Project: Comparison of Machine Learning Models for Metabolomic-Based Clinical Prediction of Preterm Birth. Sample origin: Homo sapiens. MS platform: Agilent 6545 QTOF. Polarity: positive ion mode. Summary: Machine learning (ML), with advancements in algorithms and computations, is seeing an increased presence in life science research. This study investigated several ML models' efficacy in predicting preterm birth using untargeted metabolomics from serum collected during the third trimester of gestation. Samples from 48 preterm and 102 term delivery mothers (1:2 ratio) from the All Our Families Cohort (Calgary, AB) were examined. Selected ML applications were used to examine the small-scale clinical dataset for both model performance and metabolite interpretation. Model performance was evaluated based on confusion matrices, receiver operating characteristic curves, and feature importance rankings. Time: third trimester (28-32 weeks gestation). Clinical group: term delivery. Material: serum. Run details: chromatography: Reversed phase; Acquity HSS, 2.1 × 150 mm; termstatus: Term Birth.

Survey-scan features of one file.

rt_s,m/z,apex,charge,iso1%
733,92.503,7.7e2,-,-
735,516.365,7.5e2,-,-
736,352.177,4.3e3,1,15
736,311.149,2.0e3,-,-
736,520.580,1.2e3,1,35
737,357.238,2.7e3,1,21
738,91.504,4.0e3,-,-
739,508.580,1.2e3,1,37
739,589.412,7.4e2,-,-
740,588.910,9.0e2,-,-
740,490.351,8.2e2,-,-
741,564.606,9.5e2,1,42
741,809.500,2.1e3,1,44
742,305.246,1.8e3,1,22
742,349.210,1.2e3,1,31
742,365.159,8.7e2,-,-
742,429.153,1.8e3,1,18
744,381.203,1.3e3,-,-
744,85.941,1.6e3,-,-
744,141.983,1.0e3,-,-
745,139.988,2.6e3,-,-
745,115.963,1.9e3,-,-
745,142.991,1.2e3,-,-
745,99.968,3.7e3,-,-
745,145.954,3.2e3,-,-
745,100.956,2.9e3,-,-
745,185.988,8.7e2,-,-
745,117.959,7.8e2,-,-
745,317.246,7.6e2,-,-
745,101.964,1.5e3,-,-
745,568.564,1.4e3,-,-
745,380.314,8.9e2,-,-
745,128.962,7.6e2,-,-
746,357.238,5.6e3,1,18
746,114.956,1.6e3,-,-
746,126.967,1.6e3,-,-
746,521.307,1.4e3,1,30
746,186.980,5.3e3,-,-
747,140.995,2.7e3,-,-
747,84.945,8.9e2,-,-
747,245.879,8.8e2,-,-
748,123.091,3.3e3,-,-
749,525.316,1.8e3,1,27
749,451.301,1.1e3,1,25
749,435.270,8.7e2,-,-
750,140.068,1.7e3,-,-
750,463.338,1.6e3,1,28
750,90.976,1.1e3,-,-
750,489.353,1.0e3,1,32
750,557.377,7.6e2,-,-
750,405.153,2.8e3,1,20
750,535.395,1.5e3,1,39
751,341.159,1.2e3,-,-
751,487.337,7.7e2,-,-
751,509.379,3.0e3,1,23
752,531.361,9.2e2,-,-
753,381.203,2.5e3,1,17
753,548.611,9.9e2,-,-
756,284.910,1.5e3,-,-
756,101.070,8.5e2,-,-
757,536.611,1.3e3,1,39
760,243.883,2.4e3,-,-
764,363.181,3.1e3,1,20
766,552.633,1.7e3,-,-
766,296.293,1.4e3,-,-
767,558.398,1.4e3,1,33
767,535.322,3.1e3,1,30
769,303.153,8.2e2,-,-
771,502.387,8.6e2,-,-
774,469.387,1.7e3,1,34
775,521.418,9.4e2,1,39
777,582.205,1.4e3,1,51
777,554.174,1.5e3,1,44
777,559.129,1.4e3,1,43
778,491.369,3.6e3,1,28
778,513.351,1.6e3,1,38
778,107.967,9.2e2,-,-
779,583.392,2.4e3,1,32
779,559.394,1.2e3,1,35
779,90.976,2.6e3,-,-
779,537.411,2.1e3,1,31
779,437.191,1.8e3,1,25
779,489.353,1.2e3,1,29
779,294.937,9.0e2,-,-
779,586.501,8.5e2,-,-
780,607.390,2.8e3,1,30
780,140.068,1.9e3,-,-
780,515.368,1.0e3,1,34
780,449.140,9.3e2,-,-
780,281.247,7.4e2,-,-
780,158.963,3.0e3,-,-
781,397.215,2.7e3,-,-
781,243.941,1.5e3,-,-
782,354.192,8.3e2,-,-
782,461.282,7.8e2,-,-
783,406.328,3.2e3,1,23
788,513.351,8.7e2,-,-
788,339.181,3.0e3,1,19
788,140.067,1.5e3,-,-
788,535.395,1.1e3,1,39
